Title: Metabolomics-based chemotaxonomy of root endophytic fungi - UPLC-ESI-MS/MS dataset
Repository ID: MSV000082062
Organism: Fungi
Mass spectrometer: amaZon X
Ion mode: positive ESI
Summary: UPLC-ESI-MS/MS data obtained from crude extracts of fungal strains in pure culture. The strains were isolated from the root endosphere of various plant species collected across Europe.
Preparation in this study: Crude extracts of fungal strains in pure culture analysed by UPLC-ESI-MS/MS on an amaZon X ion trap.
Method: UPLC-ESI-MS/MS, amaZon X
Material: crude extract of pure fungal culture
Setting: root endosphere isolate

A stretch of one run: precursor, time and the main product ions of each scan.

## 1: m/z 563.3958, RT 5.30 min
mz:309.0077 int:30
mz:431.1914 int:26
mz:471.1973 int:33
mz:475.1382 int:20
mz:489.1774 int:25
mz:493.1224 int:75
mz:494.0771 int:29
mz:505.1565 int:100
mz:506.1600 int:21
mz:545.1685 int:60

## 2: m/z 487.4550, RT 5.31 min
mz:451.2034 int:15
mz:452.2632 int:7
mz:469.2161 int:100
mz:470.2008 int:25
mz:471.1670 int:4

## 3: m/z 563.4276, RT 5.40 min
mz:309.0893 int:52
mz:310.0651 int:8
mz:401.1468 int:16
mz:413.1738 int:23
mz:471.2262 int:22
mz:493.1756 int:100
mz:494.1578 int:26
mz:505.1926 int:90
mz:506.1623 int:22
mz:545.2126 int:9

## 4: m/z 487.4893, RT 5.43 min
mz:417.1463 int:4
mz:451.1866 int:15
mz:452.2070 int:7
mz:469.1871 int:100
mz:470.2291 int:23

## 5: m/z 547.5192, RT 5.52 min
mz:413.1198 int:28
mz:419.1329 int:37
mz:431.1962 int:36
mz:459.2093 int:36
mz:471.1416 int:87
mz:477.1201 int:99
mz:489.1552 int:74
mz:490.1944 int:37
mz:529.1376 int:100
mz:532.2197 int:44

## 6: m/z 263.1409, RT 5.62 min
mz:160.9788 int:42
mz:216.9724 int:18
mz:230.9468 int:64
mz:235.0259 int:8
mz:244.9775 int:100
mz:245.9705 int:4

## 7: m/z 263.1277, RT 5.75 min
mz:160.9928 int:32
mz:162.0844 int:4
mz:217.0103 int:19
mz:230.9750 int:80
mz:231.9801 int:9
mz:234.9514 int:5
mz:243.0381 int:7
mz:245.0166 int:100

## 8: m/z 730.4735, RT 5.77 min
mz:643.3228 int:37
mz:644.1999 int:22
mz:654.9337 int:39
mz:665.9700 int:37
mz:668.3887 int:20
mz:690.7859 int:38
mz:710.6320 int:20
mz:711.3664 int:100
mz:712.3157 int:52
mz:713.3904 int:19

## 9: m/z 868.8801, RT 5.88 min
mz:380.3654 int:5
mz:398.3415 int:56
mz:399.3453 int:18
mz:560.3715 int:5
mz:706.4288 int:100
mz:707.3857 int:36
mz:708.3863 int:10
mz:722.3914 int:85
mz:723.3870 int:37
mz:724.3762 int:9

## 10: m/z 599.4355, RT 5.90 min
mz:467.2853 int:35
mz:511.1864 int:47
mz:515.1645 int:39
mz:523.6307 int:41
mz:552.8290 int:45
mz:553.1729 int:33
mz:555.0951 int:100
mz:556.2368 int:37
mz:581.2783 int:47
mz:590.0956 int:90

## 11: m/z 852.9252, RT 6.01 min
mz:398.3003 int:22
mz:706.4134 int:100
mz:707.4002 int:35
mz:708.3990 int:11

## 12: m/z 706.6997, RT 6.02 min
mz:380.3318 int:7
mz:398.3307 int:47
mz:399.3636 int:13
mz:560.3513 int:100
mz:561.3306 int:42
mz:562.4637 int:5
